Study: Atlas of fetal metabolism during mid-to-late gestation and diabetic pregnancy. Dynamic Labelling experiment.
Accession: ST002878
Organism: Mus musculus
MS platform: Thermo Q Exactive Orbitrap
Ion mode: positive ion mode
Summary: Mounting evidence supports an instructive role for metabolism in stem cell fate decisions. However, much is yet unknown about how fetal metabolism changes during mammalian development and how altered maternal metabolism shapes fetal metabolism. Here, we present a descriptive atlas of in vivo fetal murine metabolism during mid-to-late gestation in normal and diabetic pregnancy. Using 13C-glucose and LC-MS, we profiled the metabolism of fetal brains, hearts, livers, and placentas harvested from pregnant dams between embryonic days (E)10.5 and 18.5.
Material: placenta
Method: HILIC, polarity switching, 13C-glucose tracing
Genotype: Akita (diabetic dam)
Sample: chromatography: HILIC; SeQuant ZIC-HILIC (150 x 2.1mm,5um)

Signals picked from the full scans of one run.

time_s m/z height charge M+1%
346 175.057 2.9e4 - -
346 205.126 2.8e4 - -
346 336.689 2.6e4 - -
346 320.715 2.5e4 - -
346 338.687 2.2e4 - -
346 138.055 2.2e4 - -
346 172.851 1.7e4 - -
346 198.088 1.4e4 - -
346 327.157 1.3e4 - -
346 258.132 1.0e4 - -
346 248.780 9.3e3 - -
346 188.091 8.1e3 - -
346 129.066 7.7e3 - -
346 190.822 7.4e3 - -
346 151.096 7.4e3 - -
346 102.128 7.3e3 - -
346 325.979 6.3e3 - -
346 462.144 5.4e3 - -
346 308.008 5.2e3 - -
346 163.075 4.9e3 - -
346 112.100 4.8e3 - -
349 116.067 7.5e4 - -
349 262.068 7.3e4 1 10
349 247.057 6.6e4 - -
349 116.076 6.2e4 - -
349 251.053 5.8e4 - -
349 90.092 4.2e4 - -
349 421.171 3.6e4 1 26
349 285.012 2.9e4 - -
349 95.061 2.8e4 - -
349 168.861 2.7e4 - -
349 191.981 2.4e4 - -
349 128.070 1.7e4 - -
349 98.984 1.2e4 - -
349 286.139 9.0e3 - -
349 115.075 7.0e3 - -
349 117.102 6.3e3 - -
349 218.110 5.7e3 - -
349 124.039 5.6e3 - -
349 245.149 4.2e3 - -
349 166.107 4.1e3 - -
353 100.076 7.4e4 - -
353 276.143 3.0e4 - -
353 360.008 1.7e4 - -
353 113.109 1.6e4 - -
353 344.089 1.2e4 - -
356 243.979 6.8e4 - -
356 152.070 6.6e4 - -
356 127.050 2.6e4 - -
356 130.159 2.6e4 - -
356 155.106 2.1e4 - -
359 213.063 6.9e4 - -
359 178.122 6.7e4 - -
359 112.076 4.6e4 - -
368 276.830 7.2e4 - -
368 300.810 5.4e4 - -
371 138.919 7.5e4 - -
386 221.041 7.4e4 - -
386 395.811 6.7e4 - -
386 323.871 5.9e4 - -
386 87.044 5.2e4 - -
386 421.172 4.8e4 - -
389 90.092 4.5e4 - -
389 276.195 3.7e4 - -
389 146.980 1.4e4 - -
389 142.086 1.3e4 - -
389 150.026 1.2e4 - -
389 152.047 1.1e4 - -
392 157.073 7.6e4 - -
392 234.839 6.9e4 - -
392 112.896 6.6e4 - -
392 178.107 6.4e4 - -
392 231.988 4.1e4 - -
392 414.742 3.7e4 - -
392 178.879 3.5e4 - -
392 372.751 3.0e4 - -
392 176.881 2.7e4 - -
392 170.057 2.6e4 - -
392 111.055 2.3e4 - -
392 155.106 2.2e4 - -
392 176.885 2.1e4 - -
392 514.697 2.0e4 - -
392 416.740 1.9e4 - -
392 178.058 1.8e4 - -
392 192.049 1.8e4 - -
392 436.724 1.8e4 - -
392 576.698 1.7e4 - -
392 179.876 1.6e4 - -
392 476.742 1.4e4 - -
392 94.927 1.4e4 - -
392 94.933 1.4e4 - -
392 318.782 1.3e4 - -
392 151.096 8.0e3 - -
395 370.752 7.4e4 - -
395 347.084 7.0e4 - -
395 243.980 5.1e4 - -
395 315.148 4.6e4 - -
395 236.976 4.6e4 - -
395 354.778 4.5e4 - -
395 300.810 4.5e4 - -
